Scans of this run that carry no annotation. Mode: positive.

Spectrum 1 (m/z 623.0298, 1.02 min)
351.9583	16
393.9674	41
415.9701	17
455.9835	30
475.9932	36
477.9917	48
540.0056	100
541.0136	14
558.0204	36
623.0295	59

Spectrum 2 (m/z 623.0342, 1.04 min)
393.9686	19
413.9758	16
415.9690	15
455.9843	19
475.9919	24
477.9868	40
540.0048	100
541.0082	10
558.0156	30
623.0299	98

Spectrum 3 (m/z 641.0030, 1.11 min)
231.0544	7
332.9438	8
385.9881	7
427.1037	8
462.8933	7
540.0084	6
541.9872	7
582.0160	13
602.0200	100
603.0256	12

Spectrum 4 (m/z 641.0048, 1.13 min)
320.9950	5
360.9999	4
384.8503	4
540.0027	9
601.9188	4
602.0250	100
603.0238	17
622.0222	6
637.9632	6
641.0034	14

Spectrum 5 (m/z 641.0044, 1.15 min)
159.0558	5
206.9691	5
311.9541	5
455.9987	7
518.0046	5
582.0206	6
602.0258	100
603.0208	20
604.0327	9
631.4970	9

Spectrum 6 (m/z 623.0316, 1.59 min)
331.9530	12
393.9698	24
413.9770	15
415.9734	14
455.9869	20
475.9932	25
477.9887	39
540.0055	100
558.0176	33
623.0321	88

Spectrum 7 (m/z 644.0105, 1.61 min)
455.9864	9
518.0017	13
540.0057	8
561.9948	18
582.0220	14
602.0248	80
604.0198	8
639.9676	11
640.9560	10
644.0062	100

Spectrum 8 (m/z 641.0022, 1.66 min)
300.9911	6
407.8130	4
452.9660	4
517.9942	6
539.9900	12
601.9600	6
602.0255	100
603.0197	12
604.0322	4
621.9725	4

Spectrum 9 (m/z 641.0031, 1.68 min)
331.1713	4
414.9367	4
455.9777	4
539.9954	4
581.6853	4
582.0248	6
602.0253	100
603.0250	12
622.0467	6
641.0113	13

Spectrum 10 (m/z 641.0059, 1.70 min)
313.9147	6
455.9831	8
518.0070	6
539.0239	5
540.0060	9
582.0228	12
601.9470	8
602.0240	100
603.0295	32
637.9980	6

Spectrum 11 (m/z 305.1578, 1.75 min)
257.0746	4
297.9268	4
305.1581	100

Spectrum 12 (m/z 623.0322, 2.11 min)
331.9539	13
393.9690	25
413.9759	16
415.9725	15
455.9861	22
475.9937	24
477.9881	44
540.0055	100
558.0161	34
623.0312	90

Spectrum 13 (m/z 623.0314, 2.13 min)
331.9534	11
393.9703	23
413.9767	15
415.9711	14
455.9863	22
475.9919	24
477.9900	44
540.0056	100
558.0167	37
623.0323	90

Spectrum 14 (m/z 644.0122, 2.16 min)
291.9481	7
518.0101	11
538.0010	7
542.0056	7
562.0132	9
582.0106	22
602.0215	100
603.0356	8
623.9717	7
644.0029	37

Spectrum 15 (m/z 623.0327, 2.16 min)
393.9703	22
413.9762	13
415.9723	13
455.9857	20
475.9948	22
477.9883	42
540.0048	100
541.0079	11
558.0170	34
623.0317	92

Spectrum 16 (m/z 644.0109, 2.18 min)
288.9325	13
393.9624	9
455.9790	9
538.0133	21
540.0029	14
582.0121	18
601.9645	11
602.0247	100
603.0227	19
644.0192	61

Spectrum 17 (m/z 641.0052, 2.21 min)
300.0982	8
460.9724	10
479.9415	6
518.0076	7
519.9927	5
582.0217	6
602.0218	100
603.0369	25
638.9797	7
641.0145	10

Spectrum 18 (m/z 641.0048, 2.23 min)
165.0258	8
226.9809	7
280.9832	8
282.0351	8
517.9952	12
540.0121	9
582.0281	10
602.0230	100
603.0284	24
641.0037	7

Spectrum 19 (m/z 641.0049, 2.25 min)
200.0499	5
517.9907	5
518.0167	6
538.0043	5
581.9978	7
602.0247	100
603.0236	18
622.0231	6
637.9711	8
641.0052	15

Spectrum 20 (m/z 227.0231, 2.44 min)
123.9470	12
134.0125	12
151.0374	18
166.9678	15
179.1255	13
183.1710	12
192.9821	100
207.0376	16
210.9946	23
218.9767	13

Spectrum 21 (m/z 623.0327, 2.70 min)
331.9526	12
393.9696	24
413.9751	14
415.9717	14
455.9862	19
475.9924	24
477.9885	39
540.0054	100
558.0159	34
623.0320	88

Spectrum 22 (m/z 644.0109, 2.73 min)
332.9751	8
384.9383	8
393.9693	13
540.0023	14
582.0201	16
602.0236	100
603.0302	12
637.9697	10
639.9525	12
644.0112	62

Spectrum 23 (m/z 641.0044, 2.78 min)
125.9972	5
354.9540	4
520.0009	4
539.9891	10
562.0122	6
582.0164	10
601.9210	9
602.0253	100
603.0213	5
641.0024	18

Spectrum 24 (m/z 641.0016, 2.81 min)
342.6670	6
473.0526	6
527.1912	6
582.0187	8
602.0237	100
603.0364	11
604.0353	6
622.0373	8
623.0110	6
641.0060	15

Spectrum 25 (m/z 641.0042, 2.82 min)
300.9739	6
336.8358	5
361.1307	5
455.9806	9
478.8550	5
540.0078	10
582.0110	10
602.0170	100
603.0188	26
604.0210	6

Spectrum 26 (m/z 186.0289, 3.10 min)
133.0147	14
149.0466	38
151.0269	51
152.0242	17
167.0040	27
167.0569	83
168.0588	23
168.9819	38
169.0350	100
170.0378	33

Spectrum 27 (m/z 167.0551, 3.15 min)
98.9738	34
116.9879	41
133.0124	41
135.0083	22
149.0511	31
151.0259	100
153.0056	45
167.0569	63

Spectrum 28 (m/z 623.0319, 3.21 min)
331.9532	13
393.9703	23
413.9757	15
415.9737	14
455.9869	20
475.9930	22
477.9894	40
540.0062	100
558.0156	34
623.0313	92

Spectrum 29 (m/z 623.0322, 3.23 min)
331.9526	13
393.9702	23
413.9755	16
415.9723	15
455.9875	20
475.9934	23
477.9890	41
540.0056	100
558.0165	33
623.0320	83

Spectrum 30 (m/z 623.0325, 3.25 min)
393.9715	25
413.9754	15
415.9726	14
455.9878	20
475.9934	25
477.9908	41
540.0064	100
541.0084	14
558.0164	36
623.0323	92

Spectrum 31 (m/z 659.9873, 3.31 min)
195.1057	9
551.0346	7
582.0132	7
602.0294	11
603.0157	8
625.3914	6
641.0914	5
655.4356	7
657.3674	100
658.3789	36

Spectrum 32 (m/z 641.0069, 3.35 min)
156.1005	19
257.0772	7
353.1553	8
383.2201	6
561.2778	7
562.9067	6
602.0233	100
603.0113	19
622.0312	7
640.9988	21

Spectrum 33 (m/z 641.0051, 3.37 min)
128.0643	8
156.1121	9
164.1073	8
200.1485	8
455.9749	9
540.0112	8
601.9591	8
602.0339	100
603.0397	27
639.1168	8

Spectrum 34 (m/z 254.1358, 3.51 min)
114.0549	6
147.1196	6
157.1039	5
172.0490	6
181.0447	6
207.0080	6
217.0779	5
232.9809	5
238.0244	5
254.1348	100

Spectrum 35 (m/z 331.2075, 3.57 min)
145.0184	3
179.0534	3
189.0448	3
221.1092	3
243.1590	4
247.0846	4
269.9776	3
271.9576	5
329.1869	12
331.2070	100

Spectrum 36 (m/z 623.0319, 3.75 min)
331.9543	13
393.9711	25
413.9775	16
415.9732	17
455.9878	21
475.9948	23
477.9907	43
540.0075	100
558.0186	37
623.0349	83

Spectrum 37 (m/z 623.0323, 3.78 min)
331.9529	13
393.9702	23
413.9742	15
415.9711	17
455.9883	22
475.9925	25
477.9897	37
540.0061	100
558.0169	34
623.0319	93

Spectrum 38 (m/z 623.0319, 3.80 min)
331.9534	12
393.9702	22
413.9763	15
415.9707	13
455.9858	21
475.9934	22
477.9889	40
540.0059	100
558.0165	32
623.0320	85

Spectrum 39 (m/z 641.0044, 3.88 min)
108.0762	8
133.0690	9
133.0832	10
177.1143	13
183.1635	11
221.1427	9
283.1832	11
582.0194	13
602.0214	100
603.0258	24

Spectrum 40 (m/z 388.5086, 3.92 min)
107.0519	65
135.0477	72
149.0204	100
167.0360	61
177.9825	62
194.0217	61
199.1258	61
289.1193	64
324.9131	66
335.0078	75

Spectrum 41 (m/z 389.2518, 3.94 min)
122.0411	5
133.9762	4
179.1066	4
188.9943	7
217.1005	5
232.9259	4
288.9490	5
312.0765	5
317.2138	4
389.2484	100

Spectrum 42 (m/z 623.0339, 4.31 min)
331.9503	12
393.9675	21
413.9729	14
415.9684	15
455.9831	20
475.9890	22
477.9834	36
539.9974	100
541.0041	12
558.0076	32

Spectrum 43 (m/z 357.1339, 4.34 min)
161.0969	3
270.1012	21
271.1003	5
280.0898	5
296.1049	5
297.1122	100
298.1171	15
325.1109	8
340.0273	3
357.1318	3

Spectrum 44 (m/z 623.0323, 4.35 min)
331.9562	13
393.9750	27
413.9790	17
415.9754	18
455.9893	19
475.9967	25
477.9914	39
540.0065	100
558.0178	35
623.0259	80

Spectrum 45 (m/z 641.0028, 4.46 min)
137.0408	6
309.1794	7
352.2482	6
407.2786	7
438.9649	7
456.8949	7
487.1520	6
602.0219	100
603.0202	10
640.9994	19

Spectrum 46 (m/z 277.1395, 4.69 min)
105.0720	7
117.0703	7
129.0645	8
137.0986	8
173.0539	18
179.0913	7
191.0881	7
201.0461	64
219.0559	100
219.1466	8

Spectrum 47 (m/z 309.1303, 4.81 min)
183.0665	6
191.0646	10
207.0981	5
219.0885	43
220.0901	5
237.1015	100
238.1017	8
241.0921	6
244.1026	6
255.1103	10

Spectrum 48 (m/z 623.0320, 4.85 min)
331.9534	12
393.9695	21
413.9769	15
415.9705	14
455.9867	18
475.9934	23
477.9877	40
540.0054	100
558.0161	35
623.0314	91

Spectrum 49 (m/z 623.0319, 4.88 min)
393.9692	21
413.9749	11
415.9701	15
455.9854	19
475.9941	22
477.9890	35
540.0053	98
541.0066	11
558.0155	34
623.0309	100

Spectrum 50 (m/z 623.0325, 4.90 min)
331.9539	11
393.9688	18
413.9757	13
415.9731	13
455.9839	18
475.9926	24
477.9889	40
540.0049	94
558.0161	31
623.0326	100

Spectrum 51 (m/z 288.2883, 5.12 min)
106.0874	51
120.9493	6
136.9312	5
165.0052	7
165.0715	5
187.0836	5
203.0242	5
247.1307	5
286.2530	6
288.2896	100

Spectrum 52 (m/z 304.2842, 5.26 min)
118.0855	9
122.0863	3
224.2383	3
256.2622	100
257.2646	17
286.2718	5
304.2833	30

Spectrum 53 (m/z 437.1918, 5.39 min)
106.0769	7
152.0667	6
181.1325	7
205.1191	6
220.9065	7
297.2354	20
310.0619	7
350.9796	5
353.0466	5
437.1942	100

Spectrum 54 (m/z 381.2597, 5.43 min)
137.0990	4
165.0905	3
171.0624	49
172.0641	4
173.0785	14
185.1096	2
254.1637	2
294.9356	3
362.1976	2
381.2592	100

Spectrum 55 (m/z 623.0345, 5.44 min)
393.9720	27
413.9784	16
415.9735	14
455.9879	22
475.9971	24
477.9917	39
540.0086	100
541.0119	13
558.0204	33
623.0336	81

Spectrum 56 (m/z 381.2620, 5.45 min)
107.0875	1
109.0309	1
137.0979	1
171.0625	40
172.0658	3
173.0798	10
185.1519	1
202.0630	1
319.2185	1
381.2623	100

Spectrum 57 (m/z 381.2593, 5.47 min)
127.0353	3
171.0626	46
172.0682	5
173.0793	20
175.1137	3
203.1033	3
213.9917	4
318.7191	3
319.2373	3
381.2602	100

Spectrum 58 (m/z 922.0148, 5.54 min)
139.1106	4
311.1170	5
386.1442	3
415.1150	3
489.2952	3
569.1288	4
746.9993	9
768.3181	4
794.0899	3
922.0160	100

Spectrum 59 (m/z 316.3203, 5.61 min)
106.0837	13
150.0624	8
184.1053	7
225.0415	9
270.2788	10
275.1469	7
299.2006	8
299.2890	8
314.2844	9
316.3182	100

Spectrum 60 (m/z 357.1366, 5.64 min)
282.1040	5
283.1076	4
297.1111	18
298.1172	10
307.0953	7
308.0929	4
325.1065	100
326.1107	28
327.1115	7
357.1314	12

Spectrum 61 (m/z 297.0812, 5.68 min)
225.0432	34
265.0197	19
266.9993	56
268.0011	12
268.9974	11
281.0495	24
282.0505	8
283.0297	100
284.0300	27
285.0270	15

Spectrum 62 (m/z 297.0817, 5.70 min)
225.0406	28
265.0217	18
266.9983	57
267.9997	12
268.9958	10
281.0482	16
282.0521	7
283.0306	100
284.0300	27
285.0298	7

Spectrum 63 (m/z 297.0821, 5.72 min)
225.0436	59
227.0240	17
247.0167	12
266.9977	80
267.9936	22
281.0500	52
282.0495	17
283.0299	100
284.0293	25
295.1467	13

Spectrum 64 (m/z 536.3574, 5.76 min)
104.1084	100
107.0901	4
132.1038	18
135.1224	3
146.0948	3
259.0508	3
355.0179	3
419.1624	3
419.1977	3
536.3521	76

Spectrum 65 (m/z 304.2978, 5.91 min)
118.0846	4
133.0255	5
137.0701	3
155.0829	3
185.0471	3
212.2042	4
212.2369	100
213.2419	9
217.1086	3
304.2993	54

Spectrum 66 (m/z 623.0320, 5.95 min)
393.9688	23
413.9778	14
415.9725	13
455.9856	20
475.9932	23
477.9878	41
540.0058	100
541.0076	13
558.0167	38
623.0318	84

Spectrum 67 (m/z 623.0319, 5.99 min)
331.9527	15
393.9699	25
413.9762	19
415.9710	16
455.9865	22
475.9934	26
477.9889	41
540.0063	100
558.0162	33
623.0309	95

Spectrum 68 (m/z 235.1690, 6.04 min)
120.0869	6
122.1054	5
123.0399	6
136.0736	7
163.0761	9
165.0539	5
179.1054	100
180.1088	22
219.1357	7
235.1672	69

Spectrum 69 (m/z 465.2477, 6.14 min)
223.0643	10
225.0416	37
281.0546	7
299.0630	32
300.0616	7
301.0640	23
385.2933	100
386.2953	18
397.1012	9
435.1567	13

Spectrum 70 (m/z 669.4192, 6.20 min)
146.0613	5
219.1604	4
223.0963	4
302.1445	4
345.1989	4
371.1659	11
539.9981	7
622.0334	21
623.0472	9
669.4191	100

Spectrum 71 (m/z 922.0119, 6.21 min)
113.0573	5
129.0682	3
143.1065	4
184.0725	3
371.1656	8
569.2628	7
575.2817	31
577.2859	4
644.0616	4
922.0158	100

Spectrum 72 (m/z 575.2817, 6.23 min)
133.0910	2
147.0759	2
184.0745	9
278.2206	2
338.8952	2
455.3285	11
456.3237	2
495.3221	3
573.3633	3
575.2819	100

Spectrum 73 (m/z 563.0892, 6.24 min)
107.0862	5
225.0347	3
285.0148	4
287.0063	3
355.1853	3
361.0291	5
418.9928	5
435.1585	3
545.0770	4
563.0881	100

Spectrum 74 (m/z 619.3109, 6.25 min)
331.9512	9
393.9705	18
413.9742	15
415.9719	16
455.9868	16
475.9914	18
477.9886	42
540.0035	100
558.0140	29
619.3083	74

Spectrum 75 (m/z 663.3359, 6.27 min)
133.0879	3
195.0603	1
233.1843	2
239.0867	2
365.1352	1
543.3862	4
544.3837	4
602.0065	1
622.0251	6
663.3341	100

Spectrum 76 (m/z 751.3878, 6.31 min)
133.0841	8
169.0198	3
277.2035	3
301.0803	4
385.1769	3
397.2422	3
649.4462	5
706.2451	3
749.4879	3
751.3867	100

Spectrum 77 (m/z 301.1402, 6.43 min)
227.0388	25
267.0166	22
268.9961	67
269.9945	15
283.0371	25
284.0332	11
284.0517	17
285.0278	100
286.0288	31
299.0603	34

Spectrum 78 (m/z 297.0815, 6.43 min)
225.0425	32
265.0199	15
266.9988	47
267.9985	11
268.9954	8
281.0512	29
282.0506	6
283.0293	100
284.0304	24
285.0260	13

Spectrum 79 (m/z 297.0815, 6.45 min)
225.0419	28
265.0171	16
266.9981	52
268.0012	10
268.9968	7
281.0503	21
282.0499	6
283.0296	100
284.0295	24
285.0265	13

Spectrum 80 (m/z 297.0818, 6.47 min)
225.0430	42
227.0225	6
265.0212	22
266.9998	66
267.9973	18
270.0047	6
281.0532	24
283.0304	100
284.0330	36
285.0265	15

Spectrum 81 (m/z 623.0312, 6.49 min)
331.9540	16
393.9701	29
413.9774	18
415.9709	17
455.9869	24
475.9925	26
477.9901	49
540.0063	100
558.0173	39
623.0326	99

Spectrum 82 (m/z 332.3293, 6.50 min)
99.0825	5
107.0917	5
136.1126	6
155.0026	7
157.0122	6
212.0425	5
240.2683	100
242.2771	6
330.3485	5
332.3304	78

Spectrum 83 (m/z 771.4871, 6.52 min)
163.0887	1
259.1892	2
310.9465	1
385.1728	2
411.0993	3
411.2174	2
448.2009	1
616.2467	1
752.2570	1
771.4885	100

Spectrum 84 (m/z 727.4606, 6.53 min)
138.0680	1
177.1118	1
278.1973	1
368.1848	1
385.1757	2
386.1885	1
481.9650	1
493.3080	1
682.6743	1
727.4608	100

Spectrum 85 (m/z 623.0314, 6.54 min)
331.9516	14
393.9672	21
413.9742	18
415.9697	16
455.9833	21
475.9911	26
477.9853	41
540.0032	100
558.0140	33
623.0290	84

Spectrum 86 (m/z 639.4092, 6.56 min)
171.0654	2
184.0670	3
184.0900	2
216.9878	2
339.1715	2
347.2619	2
399.9661	2
435.3036	2
534.9833	2
639.4080	100

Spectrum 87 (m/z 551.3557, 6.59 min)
127.0325	2
132.1273	1
199.0926	1
212.0899	2
240.1342	1
385.1746	1
411.0988	2
442.7116	1
465.2556	2
551.3555	100

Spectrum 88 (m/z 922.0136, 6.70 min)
121.0622	4
223.1181	3
229.0251	4
287.2068	5
321.1955	4
453.3638	3
463.1786	4
566.3059	4
789.9873	9
922.0151	100

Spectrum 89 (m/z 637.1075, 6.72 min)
194.1111	7
294.0166	7
305.0182	7
307.1495	7
307.2103	11
311.2552	6
345.9722	7
360.0356	9
634.4224	7
637.1059	100

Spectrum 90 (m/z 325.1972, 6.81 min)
98.9878	5
135.1182	4
184.2159	8
186.2213	100
187.0886	5
187.2240	11
192.1101	4
269.1376	18
270.1318	5
325.1972	92

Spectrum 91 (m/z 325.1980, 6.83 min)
95.0879	11
111.1094	12
133.1103	13
135.1150	11
184.2139	12
186.2211	65
216.0750	11
231.0879	13
269.1359	22
325.1994	100

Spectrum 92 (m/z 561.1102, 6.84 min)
194.9965	5
225.0377	5
227.0393	9
287.0105	3
300.0552	4
357.0687	6
418.1543	4
543.1083	3
559.1314	4
561.1083	100

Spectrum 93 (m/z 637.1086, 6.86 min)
223.0641	4
225.0609	2
285.0108	2
286.0150	2
299.0655	2
301.0560	2
361.0234	5
515.2682	2
620.1013	2
637.1105	100

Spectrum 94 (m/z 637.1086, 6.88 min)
153.1259	6
258.1096	5
286.0157	9
360.0224	7
361.0269	7
362.0231	5
374.0756	5
437.1810	6
619.0925	5
637.1128	100

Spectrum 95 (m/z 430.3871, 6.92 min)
167.0535	4
311.2945	100
312.2980	14
313.3011	5
326.9686	6
327.9610	4
344.9731	61
345.9771	10
346.9751	8
428.3675	5

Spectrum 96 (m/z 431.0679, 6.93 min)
95.0483	5
231.0301	5
277.0811	5
311.2928	100
312.3015	20
326.9685	10
344.9716	13
345.9745	18
346.9722	13
429.3045	8

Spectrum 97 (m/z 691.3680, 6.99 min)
104.1116	5
184.0720	14
260.1378	6
296.9609	7
299.1375	7
355.2721	6
505.1182	6
571.4147	10
575.2918	6
691.3666	100

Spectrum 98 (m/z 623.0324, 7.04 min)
331.9527	12
393.9696	21
413.9742	15
415.9707	14
455.9846	21
475.9938	24
477.9891	41
540.0054	100
558.0159	33
623.0325	78

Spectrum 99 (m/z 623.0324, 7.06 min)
331.9545	14
393.9689	26
413.9765	18
415.9718	18
455.9886	20
475.9915	27
477.9883	32
540.0058	100
558.0168	34
623.0318	84

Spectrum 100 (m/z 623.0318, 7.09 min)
393.9706	24
413.9756	16
415.9735	14
455.9887	20
475.9934	25
477.9902	43
540.0054	100
541.0063	16
558.0172	38
623.0325	90

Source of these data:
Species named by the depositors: Coral
MS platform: Q Exactive
Title: Coral Organelles
Accession: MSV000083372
